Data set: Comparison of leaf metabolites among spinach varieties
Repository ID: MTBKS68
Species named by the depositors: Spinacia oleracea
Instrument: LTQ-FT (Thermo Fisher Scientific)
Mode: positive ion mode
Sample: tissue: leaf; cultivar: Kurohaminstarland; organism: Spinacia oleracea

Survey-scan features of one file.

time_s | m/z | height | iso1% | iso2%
946 | 539.606 | 6.1e3 | - | -
946 | 405.208 | 5.6e3 | - | -
946 | 811.437 | 4.5e3 | - | -
946 | 279.159 | 3.1e3 | - | -
947 | 249.206 | 1.4e4 | - | -
947 | 239.212 | 5.6e3 | - | -
947 | 207.159 | 5.6e3 | - | -
949 | 267.236 | 5.4e3 | - | -
949 | 189.017 | 4.3e3 | - | -
951 | 536.197 | 3.2e4 | - | -
951 | 198.185 | 1.3e4 | - | -
953 | 224.185 | 1.4e4 | - | -
953 | 188.019 | 7.3e3 | - | -
953 | 810.447 | 3.2e3 | - | -
954 | 142.097 | 9.7e3 | - | -
956 | 376.030 | 1.6e4 | - | -
956 | 256.175 | 1.6e4 | - | -
956 | 903.228 | 1.2e4 | - | -
961 | 392.148 | 1.7e4 | - | -
961 | 294.264 | 1.2e4 | - | -
961 | 266.228 | 5.6e3 | - | -
962 | 249.206 | 1.5e4 | - | -
962 | 229.154 | 5.5e3 | - | -
964 | 810.398 | 1.7e4 | 66 | -
964 | 541.280 | 9.3e3 | - | -
964 | 359.750 | 7.7e3 | - | -
964 | 551.350 | 6.2e3 | - | -
966 | 698.249 | 2.1e4 | 32 | -
966 | 951.261 | 2.1e4 | - | -
966 | 224.186 | 1.5e4 | - | -
966 | 391.284 | 1.2e4 | - | -
967 | 379.038 | 2.8e4 | - | -
967 | 376.045 | 5.6e3 | - | -
969 | 380.032 | 5.5e4 | - | -
969 | 786.163 | 3.5e4 | - | -
969 | 393.586 | 1.5e4 | - | -
972 | 342.175 | 2.5e4 | - | -
972 | 249.206 | 1.6e4 | - | -
972 | 312.152 | 1.3e4 | - | -
972 | 198.185 | 1.1e4 | - | -
973 | 811.918 | 2.4e4 | - | -
973 | 324.207 | 1.1e4 | - | -
973 | 312.155 | 8.4e3 | - | -
973 | 207.159 | 7.0e3 | - | -
975 | 594.240 | 2.2e4 | - | -
975 | 553.261 | 7.7e3 | - | -
975 | 195.087 | 6.7e3 | - | -
975 | 609.299 | 5.8e3 | - | -
977 | 504.721 | 2.2e4 | - | -
977 | 609.262 | 1.4e4 | - | -
977 | 465.200 | 1.4e4 | - | -
977 | 607.264 | 6.1e3 | - | -
977 | 377.033 | 4.4e3 | - | -
978 | 413.141 | 1.8e4 | - | -
978 | 518.737 | 1.6e4 | - | -
978 | 336.814 | 1.4e4 | - | -
978 | 753.065 | 7.5e3 | - | -
978 | 470.357 | 6.9e3 | - | -
980 | 346.160 | 5.4e4 | 74 | -
982 | 266.232 | 3.9e4 | - | -
982 | 224.185 | 1.4e4 | - | -
982 | 624.213 | 1.3e4 | - | -
983 | 249.206 | 1.6e4 | - | -
983 | 552.265 | 1.6e4 | - | -
983 | 142.097 | 1.4e4 | - | -
983 | 551.350 | 8.6e3 | - | -
986 | 1102.697 | 1.8e4 | - | -
986 | 369.175 | 1.7e4 | - | -
986 | 245.091 | 8.8e3 | - | -
986 | 1495.728 | 8.1e3 | - | -
988 | 1118.720 | 2.9e4 | 63 | 33
990 | 266.232 | 3.8e4 | - | -
990 | 385.185 | 2.3e4 | - | -
991 | 288.134 | 2.4e4 | - | -
991 | 493.155 | 1.3e4 | - | -
991 | 307.168 | 1.3e4 | - | -
991 | 381.035 | 1.2e4 | - | -
991 | 378.026 | 1.2e4 | - | -
991 | 1140.651 | 8.1e3 | - | -
991 | 376.045 | 4.1e3 | - | -
993 | 540.612 | 3.7e4 | - | -
995 | 223.133 | 1.1e4 | - | -
997 | 377.041 | 3.4e4 | - | -
997 | 469.353 | 1.6e4 | - | -
997 | 818.411 | 6.3e3 | - | -
997 | 380.023 | 5.9e3 | - | -
1002 | 819.218 | 2.4e4 | - | -
1003 | 732.270 | 2.6e4 | 32 | -
1003 | 356.155 | 1.7e4 | - | -
1003 | 378.042 | 6.0e3 | - | -
1005 | 266.232 | 3.4e4 | - | -
1005 | 224.185 | 1.6e4 | - | -
1005 | 609.263 | 1.0e4 | - | -
1007 | 236.184 | 2.6e4 | - | -
1009 | 710.191 | 2.1e4 | - | -
1009 | 352.139 | 1.1e4 | - | -
1009 | 239.212 | 5.8e3 | - | -
1013 | 266.232 | 4.0e4 | - | -
1013 | 249.206 | 1.4e4 | - | -
1013 | 394.323 | 8.2e3 | - | -
